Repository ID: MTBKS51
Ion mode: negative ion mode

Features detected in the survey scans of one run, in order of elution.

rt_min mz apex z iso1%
6.00 444.092 2.3e1 - -
6.00 691.093 9.1e0 - -
6.00 1503.236 9.1e0 - -
6.00 336.038 2.3e1 - -
6.00 628.003 1.8e1 - -
6.00 1500.250 1.8e1 - -
6.00 1027.114 1.2e1 - -
6.00 563.038 1.2e1 - -
6.00 960.271 9.5e0 - -
6.01 979.189 3.5e1 - -
6.01 475.145 2.7e1 - -
6.01 1489.266 1.4e1 - -
6.01 628.986 1.0e1 - -
6.02 341.104 3.1e1 - -
6.02 487.112 1.6e1 - -
6.03 560.068 2.0e1 - -
6.03 519.080 1.3e1 - -
6.03 240.998 8.1e0 - -
6.04 580.019 2.4e1 - -
6.04 741.058 1.0e1 - -
6.04 372.115 1.0e1 - -
6.05 371.105 3.6e1 - -
6.05 571.025 3.4e1 - -
6.05 431.114 1.2e1 - -
6.05 625.998 1.2e1 - -
6.06 496.088 3.6e1 - -
6.06 521.334 2.0e1 - -
6.07 432.109 9.2e0 - -
6.08 488.133 6.5e0 - -
6.10 183.015 1.6e1 - -
6.10 367.113 9.1e0 - -
6.11 587.016 9.5e0 - -
6.11 178.977 9.8e0 - -
6.12 429.180 3.4e1 - -
6.12 102.949 2.0e1 - -
6.12 690.082 1.9e1 - -
6.12 125.870 1.0e1 - -
6.14 519.304 3.1e1 - -
6.14 134.895 6.6e0 - -
6.15 225.108 2.8e1 - -
6.15 207.099 4.1e0 - -
6.16 125.897 5.7e0 - -
6.16 178.974 8.1e0 - -
6.16 367.085 7.1e0 - -
6.17 206.971 1.9e1 - -
6.18 134.984 1.1e1 - -
6.19 522.315 9.1e0 - -
6.21 223.059 1.3e1 - -
6.21 160.846 5.3e0 - -
6.22 102.945 2.0e1 - -
6.22 607.361 1.0e1 - -
6.22 789.264 1.8e1 1 28
6.22 114.937 8.1e0 - -
6.22 145.926 6.1e0 - -
6.23 125.873 1.6e1 - -
6.23 855.332 4.1e0 - -
6.23 143.862 3.0e0 - -
6.25 617.248 4.1e0 - -
6.26 690.072 1.4e1 - -
6.26 572.214 6.1e0 - -
6.26 737.081 6.1e0 - -
6.27 183.010 1.3e1 - -
6.27 118.996 8.1e0 - -
6.27 593.161 2.2e1 - -
6.27 691.097 1.4e1 - -
6.28 521.331 2.3e1 1 30
6.28 115.918 1.9e1 - -
6.29 561.313 1.6e1 - -
6.29 127.871 1.0e1 - -
6.30 117.929 1.5e1 - -
6.30 134.892 1.1e1 - -
6.31 103.917 1.5e1 - -
6.31 118.990 8.1e0 - -
6.33 162.981 1.6e1 - -
6.33 675.269 1.5e1 - -
6.33 619.307 7.1e0 - -
6.33 114.934 7.1e0 - -
6.33 616.258 5.1e0 - -
6.34 115.922 2.1e1 - -
6.34 146.937 1.2e1 - -
6.34 123.905 7.1e0 - -
6.34 128.929 5.1e0 - -
6.35 179.107 3.4e1 1 12
6.36 135.118 1.3e1 - -
6.36 595.118 1.1e1 - -
6.37 125.871 1.5e1 - -
6.37 659.265 1.5e1 - -
6.37 677.106 8.1e0 - -
6.38 183.010 1.5e1 - -
6.38 206.966 2.0e1 - -
6.38 691.247 1.1e1 - -
6.38 493.095 7.1e0 - -
6.39 112.983 9.1e0 - -
6.42 561.320 1.3e1 - -
6.42 135.901 5.1e0 - -
6.43 118.924 1.3e1 - -
6.44 173.870 1.2e1 - -
6.44 160.837 7.1e0 - -
6.44 118.995 1.0e1 - -
6.44 129.870 5.1e0 - -
